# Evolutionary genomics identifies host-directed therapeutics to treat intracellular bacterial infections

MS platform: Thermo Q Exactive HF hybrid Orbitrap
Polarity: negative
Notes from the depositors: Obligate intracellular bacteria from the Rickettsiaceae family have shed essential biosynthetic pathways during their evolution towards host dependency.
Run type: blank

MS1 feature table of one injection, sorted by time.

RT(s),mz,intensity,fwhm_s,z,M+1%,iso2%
298,390.2945,9.5e4,27,-,-,-
298,854.2914,2.7e5,4,1,27,-
298,301.7894,1.8e5,2,-,-,-
298,729.2854,1.7e5,3,1,29,-
298,726.3108,7.2e4,3,-,-,-
298,340.2030,6.9e4,11,-,-,-
299,323.1866,7.5e4,5,-,-,-
299,786.5309,7.3e4,7,-,-,-
299,755.3007,1.8e5,4,1,39,-
299,626.5091,7.6e4,10,-,-,-
300,301.7946,1.3e5,2,-,-,-
300,678.2890,1.0e5,3,-,-,-
301,745.2803,1.1e5,3,-,-,-
301,473.3975,1.1e5,4,-,-,-
301,701.5117,9.0e4,5,-,-,-
301,734.3521,7.7e4,4,-,-,-
301,379.1564,6.7e4,9,-,-,-
301,470.4217,6.8e4,3,-,-,-
302,680.3045,2.3e5,4,-,-,-
302,301.7930,1.2e5,2,-,-,-
302,747.4309,1.0e5,15,-,-,-
302,624.4124,9.4e4,3,-,-,-
302,871.3855,7.1e4,7,-,-,-
303,638.5089,7.8e4,14,-,-,-
303,708.5280,6.7e4,7,-,-,-
303,455.0139,1.0e5,22,-,-,-
304,954.2845,1.3e5,5,-,-,-
304,681.2824,3.0e5,2,1,25,-
304,843.5864,8.0e4,4,-,-,-
304,837.2798,7.1e4,3,-,-,-
304,560.4360,9.6e4,4,-,-,-
305,550.3141,1.5e5,4,-,-,-
305,834.3045,9.3e4,2,-,-,-
305,623.4899,8.2e4,4,-,-,-
306,459.3271,1.4e5,7,-,-,-
306,461.2915,8.7e4,4,-,-,-
306,508.3744,1.5e5,5,-,-,-
306,637.3247,8.9e4,2,-,-,-
306,451.3092,8.2e4,3,-,-,-
307,355.1875,1.3e5,8,-,-,-
307,311.1862,1.2e5,3,-,-,-
307,529.3865,1.1e5,9,-,-,-
307,416.2838,1.0e5,3,-,-,-
307,356.1716,8.9e4,5,-,-,-
307,445.3690,6.7e4,4,-,-,-
307,472.2402,3.1e5,6,-,-,-
307,445.3537,2.1e5,6,1,38,-
307,445.2603,1.8e5,3,-,-,-
307,764.5461,1.6e5,4,-,-,-
307,932.6299,1.6e5,5,1,66,-
307,561.3039,1.6e5,6,-,-,-
307,262.0208,1.4e5,8,-,-,-
307,658.3998,1.0e5,5,-,-,-
307,373.2595,1.0e5,7,-,-,-
307,325.1659,8.9e4,6,-,-,-
307,689.5376,7.1e4,3,-,-,-
308,221.1542,3.0e5,5,-,-,-
308,726.3882,2.9e5,5,1,66,25
308,696.4272,2.6e5,4,1,66,-
308,352.2128,2.4e5,6,-,-,-
308,754.3414,2.3e5,3,-,-,-
308,292.1919,2.0e5,5,-,-,-
308,586.3274,1.9e5,4,-,-,-
308,723.6179,1.6e5,6,-,-,-
308,633.3436,1.5e5,6,1,55,-
308,488.3596,1.4e5,5,-,-,-
308,1534.2908,1.2e5,3,-,-,-
308,299.2591,1.1e5,9,-,-,-
308,235.1210,1.0e5,5,-,-,-
308,822.6147,9.8e4,6,-,-,-
308,701.4083,9.3e4,4,-,-,-
308,391.3032,8.2e4,4,-,-,-
308,226.0901,6.8e4,6,-,-,-
308,481.4261,2.7e5,5,-,-,-
308,310.2024,2.5e5,5,-,-,-
308,672.4164,2.2e5,6,-,-,-
308,740.3262,2.0e5,3,-,-,-
308,469.2657,1.7e5,10,-,-,-
308,338.1973,1.6e5,4,-,-,-
308,535.3860,1.5e5,6,-,-,-
308,612.3944,1.1e5,7,-,-,-
308,421.2987,1.0e5,6,-,-,-
308,556.3428,9.8e4,4,-,-,-
308,708.5284,9.5e4,7,-,-,-
308,302.0884,9.3e4,5,-,-,-
308,558.3290,8.3e4,5,-,-,-
309,881.6326,3.0e5,4,1,40,-
309,678.3090,2.6e5,3,-,-,-
309,654.5404,1.5e5,19,-,-,-
309,242.1758,1.4e5,5,-,-,-
309,677.5366,1.3e5,9,-,-,-
309,963.6347,1.2e5,4,-,-,-
309,256.0829,1.2e5,6,-,-,-
309,423.2755,1.1e5,27,-,-,-
309,307.0775,1.1e5,5,-,-,-
309,289.0870,1.1e5,8,-,-,-
309,682.5711,1.0e5,21,-,-,-
309,383.1743,7.8e4,3,-,-,-
309,328.2364,7.5e4,8,-,-,-
309,722.6128,3.0e5,4,-,-,-
309,756.3195,2.3e5,3,-,-,-
309,850.6266,2.3e5,4,-,-,-
309,1028.6491,1.6e5,5,1,58,-
309,316.1040,1.6e5,6,-,-,-
309,854.6133,1.4e5,5,-,-,-
309,785.3479,1.1e5,3,-,-,-
309,438.2943,1.1e5,10,-,-,-
309,834.6033,9.0e4,4,-,-,-
309,795.6485,3.1e5,4,-,-,-
309,695.2992,3.0e5,4,1,59,-
309,960.6617,2.7e5,4,1,54,-
309,770.3365,2.7e5,3,-,-,-
309,560.3498,2.3e5,6,-,-,-
309,854.2912,2.0e5,3,-,-,-
309,244.0644,1.5e5,6,-,-,-
309,467.4470,1.2e5,3,-,-,-
309,794.3477,1.2e5,3,-,-,-
309,799.6653,9.8e4,4,-,-,-
309,434.3383,9.5e4,8,-,-,-
309,239.1284,9.5e4,8,-,-,-
309,664.5535,9.1e4,3,-,-,-
309,277.1813,8.4e4,10,-,-,-
309,820.6670,8.3e4,3,-,-,-
309,579.5361,7.8e4,6,-,-,-
310,1110.2926,2.9e5,4,-,-,-
310,454.3986,1.1e5,8,-,-,-
310,308.2674,9.9e4,3,-,-,-
310,378.1534,9.1e4,11,-,-,-
310,626.5089,8.8e4,5,-,-,-
310,335.2957,6.8e4,8,-,-,-
310,393.3741,8.4e4,12,-,-,-
310,310.2834,7.3e4,5,-,-,-
310,789.4782,8.0e4,6,-,-,-
310,404.3098,7.3e4,6,-,-,-
311,783.3316,1.2e5,3,-,-,-
311,379.2795,6.9e4,3,-,-,-
312,388.2787,7.3e4,5,-,-,-
312,1191.7721,2.6e5,4,1,66,-
312,778.3781,1.7e5,3,-,-,-
312,1256.7738,8.0e4,3,-,-,-
312,691.5531,7.4e4,5,-,-,-
313,915.6007,1.7e5,4,1,79,-
313,802.3014,1.3e5,8,-,-,-
313,788.3274,1.2e5,4,-,-,-
313,792.5688,1.0e5,4,-,-,-
313,1254.7675,1.6e5,4,1,88,-
313,737.3308,1.5e5,3,-,-,-
313,680.3045,1.1e5,3,-,-,-
313,797.6059,9.1e4,4,1,68,-
313,1193.7790,8.9e4,3,-,-,-
314,301.7867,1.2e5,3,-,-,-
314,783.5901,1.0e5,1,-,-,-
315,455.0140,7.3e4,6,-,-,-
315,755.3005,2.6e5,3,1,38,-
315,393.2846,1.5e5,8,-,-,-
315,437.4001,8.7e4,4,-,-,-
315,674.4851,1.3e5,6,-,-,-
315,379.2686,1.1e5,7,-,-,-
315,484.3303,8.8e4,7,-,-,-
315,748.4323,8.3e4,10,-,-,-
316,387.0263,1.0e5,16,-,-,-
316,448.9970,8.7e4,6,-,-,-
316,488.3602,7.5e4,7,-,-,-
316,705.3841,7.4e4,2,-,-,-
316,473.2426,7.1e4,10,-,-,-
316,782.3732,7.0e4,2,-,-,-
316,309.1742,3.1e5,6,-,-,-
316,471.3845,1.2e5,6,-,-,-
316,634.5060,1.1e5,8,-,-,-
316,658.3674,1.1e5,9,-,-,-
316,332.2696,1.1e5,3,-,-,-
316,563.4681,8.2e4,3,-,-,-
316,277.1815,7.8e4,11,-,-,-
317,673.4820,3.1e5,5,-,-,-
317,510.3493,2.3e5,7,-,-,-
317,666.5107,2.0e5,4,1,46,-
317,699.4977,1.8e5,4,1,58,-
317,445.2215,1.8e5,4,-,-,-
317,353.2002,1.6e5,6,-,-,-
317,665.2688,1.4e5,5,-,-,-
317,409.2446,1.3e5,7,-,-,-
317,305.0229,1.2e5,5,-,-,-
317,645.4506,1.2e5,8,-,-,-
317,671.4667,7.3e4,5,-,-,-
317,708.5286,7.1e4,9,-,-,-
317,301.2172,6.9e4,6,-,-,-
317,352.9779,6.7e4,4,-,-,-
317,493.3602,1.8e5,6,-,-,-
317,450.3149,1.7e5,6,-,-,-
317,615.5398,1.3e5,3,-,-,-
317,530.3703,1.3e5,6,-,-,-
317,785.3471,1.3e5,4,-,-,-
317,701.5126,1.2e5,5,-,-,-
317,747.4306,1.2e5,14,-,-,-
317,279.1636,1.1e5,4,-,-,-
317,440.9980,9.4e4,15,-,-,-
317,505.3532,9.3e4,7,-,-,-
317,365.2672,9.2e4,11,-,-,-
317,375.1790,9.2e4,12,-,-,-
317,337.2363,8.8e4,6,-,-,-
